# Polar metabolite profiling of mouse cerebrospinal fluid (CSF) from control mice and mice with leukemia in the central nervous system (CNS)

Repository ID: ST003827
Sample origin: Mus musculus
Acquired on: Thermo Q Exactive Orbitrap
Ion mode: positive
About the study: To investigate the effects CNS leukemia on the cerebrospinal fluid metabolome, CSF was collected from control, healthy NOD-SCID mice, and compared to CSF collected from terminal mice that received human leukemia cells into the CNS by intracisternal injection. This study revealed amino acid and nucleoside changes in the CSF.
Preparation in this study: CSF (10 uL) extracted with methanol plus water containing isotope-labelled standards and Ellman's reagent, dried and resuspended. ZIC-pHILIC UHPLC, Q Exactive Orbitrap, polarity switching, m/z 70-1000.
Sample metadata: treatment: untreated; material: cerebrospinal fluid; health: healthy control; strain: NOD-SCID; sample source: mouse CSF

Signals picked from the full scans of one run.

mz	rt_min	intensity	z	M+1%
212.103	10.91	3.1e5	-	-
383.128	10.91	2.9e5	-	-
126.128	10.91	2.6e5	-	-
148.087	10.91	2.2e5	-	-
432.112	10.93	8.9e5	-	-
264.107	10.93	8.7e5	-	-
450.123	10.93	6.7e5	-	-
440.139	10.93	5.7e5	-	-
349.123	10.93	5.4e5	-	-
412.108	10.93	5.2e5	-	-
274.102	10.93	3.5e5	-	-
240.050	10.93	3.1e5	-	-
470.149	10.93	2.9e5	-	-
206.092	10.93	2.7e5	-	-
512.160	10.93	2.3e5	-	-
211.071	10.93	2.2e5	-	-
360.053	10.93	2.1e5	-	-
508.129	10.93	2.0e5	-	-
246.060	10.96	2.4e6	1	12
318.092	10.96	1.9e6	1	13
387.054	10.96	1.2e6	-	-
385.085	10.96	1.0e6	-	-
175.144	10.96	1.0e6	-	-
161.055	10.96	8.9e5	-	-
408.160	10.96	8.6e5	-	-
348.055	10.96	8.4e5	-	-
294.117	10.96	7.9e5	-	-
417.063	10.96	2.4e5	-	-
298.055	10.99	5.6e5	-	-
340.123	10.99	5.5e5	-	-
489.084	10.99	3.3e5	-	-
156.085	10.99	1.9e5	-	-
304.065	11.01	1.0e6	-	-
381.112	11.01	3.8e5	-	-
266.066	11.01	2.3e5	-	-
249.060	11.04	8.5e5	-	-
484.129	11.04	6.4e5	-	-
488.102	11.04	1.8e5	-	-
261.071	11.07	2.2e6	1	12
260.076	11.07	1.7e6	-	-
338.071	11.07	1.1e6	-	-
234.060	11.07	1.1e6	-	-
219.049	11.07	6.4e5	-	-
393.102	11.07	3.5e5	-	-
301.065	11.07	2.2e5	-	-
312.092	11.09	1.1e6	-	-
228.050	11.09	8.5e5	-	-
351.032	11.09	4.2e5	-	-
231.061	11.09	3.5e5	-	-
437.091	11.09	3.0e5	-	-
363.091	11.09	2.6e5	-	-
375.102	11.09	2.2e5	-	-
203.055	11.09	2.2e5	-	-
279.081	11.09	1.9e5	-	-
282.081	11.12	1.9e6	-	-
277.055	11.12	1.6e6	-	-
339.102	11.12	1.5e6	-	-
310.076	11.12	1.1e6	-	-
295.065	11.12	1.1e6	-	-
198.027	11.12	9.9e5	-	-
274.055	11.12	9.3e5	-	-
406.097	11.12	6.9e5	-	-
376.086	11.12	6.8e5	-	-
257.029	11.12	6.4e5	-	-
364.086	11.12	6.0e5	-	-
308.060	11.12	5.4e5	-	-
165.051	11.12	5.4e5	-	-
394.097	11.12	5.3e5	-	-
388.085	11.12	5.2e5	-	-
185.044	11.12	4.7e5	-	-
307.076	11.12	4.7e5	-	-
175.071	11.12	3.8e5	-	-
241.066	11.12	3.6e5	-	-
454.997	11.12	3.3e5	-	-
476.033	11.12	3.2e5	-	-
440.102	11.12	2.9e5	-	-
171.028	11.12	2.6e5	-	-
127.058	11.12	2.5e5	-	-
256.045	11.12	2.3e5	-	-
176.082	11.12	2.2e5	-	-
210.039	11.12	2.0e5	-	-
340.086	11.14	2.1e6	1	10
231.011	11.14	1.8e6	-	-
442.062	11.14	1.7e6	1	16
320.097	11.14	1.5e6	-	-
171.040	11.14	9.1e5	-	-
222.060	11.14	8.4e5	-	-
252.071	11.14	7.4e5	-	-
320.060	11.14	6.8e5	-	-
231.049	11.14	6.6e5	-	-
141.018	11.14	6.3e5	-	-
319.063	11.14	5.6e5	-	-
441.065	11.14	5.4e5	-	-
305.047	11.14	5.1e5	-	-
200.040	11.14	5.1e5	-	-
424.107	11.14	5.0e5	-	-
448.107	11.14	4.7e5	-	-
213.039	11.14	4.5e5	-	-
300.091	11.14	4.2e5	-	-
351.102	11.14	4.1e5	-	-
286.055	11.14	4.0e5	-	-
259.044	11.14	3.7e5	-	-
359.137	11.14	3.6e5	-	-
562.155	11.14	3.6e5	-	-
422.091	11.14	3.5e5	-	-
404.081	11.14	3.4e5	-	-
464.102	11.14	3.1e5	-	-
167.034	11.14	3.0e5	-	-
405.065	11.14	2.9e5	-	-
462.123	11.14	2.4e5	-	-
452.102	11.14	2.2e5	-	-
136.039	11.14	2.0e5	-	-
218.065	11.17	1.5e6	-	-
378.102	11.17	1.3e6	-	-
328.086	11.17	1.0e6	-	-
354.082	11.17	7.3e5	-	-
317.049	11.17	6.4e5	-	-
279.070	11.17	5.5e5	-	-
447.018	11.17	5.5e5	-	-
297.021	11.17	5.3e5	-	-
149.023	11.17	4.8e5	-	-
346.076	11.17	4.5e5	-	-
476.102	11.17	3.8e5	-	-
115.039	11.17	3.7e5	-	-
456.134	11.17	3.1e5	-	-
259.055	11.17	3.0e5	-	-
392.081	11.17	2.9e5	-	-
261.060	11.17	2.9e5	-	-
245.029	11.17	2.5e5	-	-
401.069	11.17	2.4e5	-	-
386.070	11.17	2.3e5	-	-
398.071	11.17	1.9e5	-	-
145.069	11.17	1.9e5	-	-
180.078	11.17	1.8e5	-	-
338.107	11.20	2.4e6	1	8
292.065	11.20	8.2e5	-	-
380.081	11.20	2.9e5	-	-
169.013	11.20	2.6e5	-	-
428.081	11.20	2.4e5	-	-
180.050	11.22	2.2e6	-	-
268.065	11.22	3.8e5	-	-
302.048	11.25	2.4e5	-	-
295.084	11.25	2.4e5	-	-
482.113	11.25	2.2e5	-	-
173.055	11.25	2.2e5	-	-
140.070	11.25	2.2e5	-	-
169.060	11.25	2.0e5	-	-
368.118	11.28	2.5e6	1	15
231.097	11.28	2.5e6	-	-
309.128	11.28	1.7e6	-	-
249.107	11.28	1.5e6	-	-
252.992	11.28	1.4e6	-	-
181.008	11.28	1.1e6	-	-
277.102	11.28	1.1e6	-	-
280.066	11.28	1.0e6	-	-
247.092	11.28	8.7e5	-	-
352.086	11.28	7.7e5	-	-
331.065	11.28	3.3e5	-	-
241.081	11.28	2.7e5	-	-
311.107	11.28	2.5e5	-	-
304.077	11.28	1.9e5	-	-
343.065	11.30	2.6e5	-	-
289.054	11.30	2.5e5	-	-
359.069	11.36	7.1e5	-	-
382.145	11.36	4.3e5	-	-
177.050	11.36	4.1e5	-	-
333.042	11.36	3.9e5	-	-
447.123	11.36	2.6e5	-	-
317.097	11.36	2.5e5	-	-
287.086	11.36	2.3e5	-	-
340.065	11.36	1.6e5	-	-
194.092	11.36	1.5e5	-	-
305.097	11.38	2.2e6	1	13
277.066	11.38	1.5e6	-	-
375.113	11.38	7.0e5	-	-
283.055	11.38	4.1e5	-	-
335.071	11.38	3.9e5	-	-
327.079	11.38	3.3e5	-	-
374.070	11.38	2.5e5	-	-
520.128	11.38	2.4e5	-	-
170.081	11.38	2.2e5	-	-
412.143	11.38	1.8e5	-	-
329.097	11.38	1.7e5	-	-
152.070	11.38	1.4e5	-	-
350.155	11.41	1.2e6	-	-
247.055	11.41	9.4e5	-	-
123.084	11.41	1.5e5	-	-
360.113	11.44	2.1e6	-	-
365.068	11.44	1.2e6	-	-
334.087	11.44	9.4e5	-	-
332.060	11.44	4.3e5	-	-
342.102	11.44	4.0e5	-	-
470.093	11.44	3.8e5	-	-
328.065	11.44	3.6e5	-	-
421.107	11.44	2.4e5	-	-
218.102	11.44	2.3e5	-	-
381.041	11.44	2.2e5	-	-
143.053	11.44	1.9e5	-	-
87.055	11.44	1.9e5	-	-
312.071	11.44	1.8e5	-	-
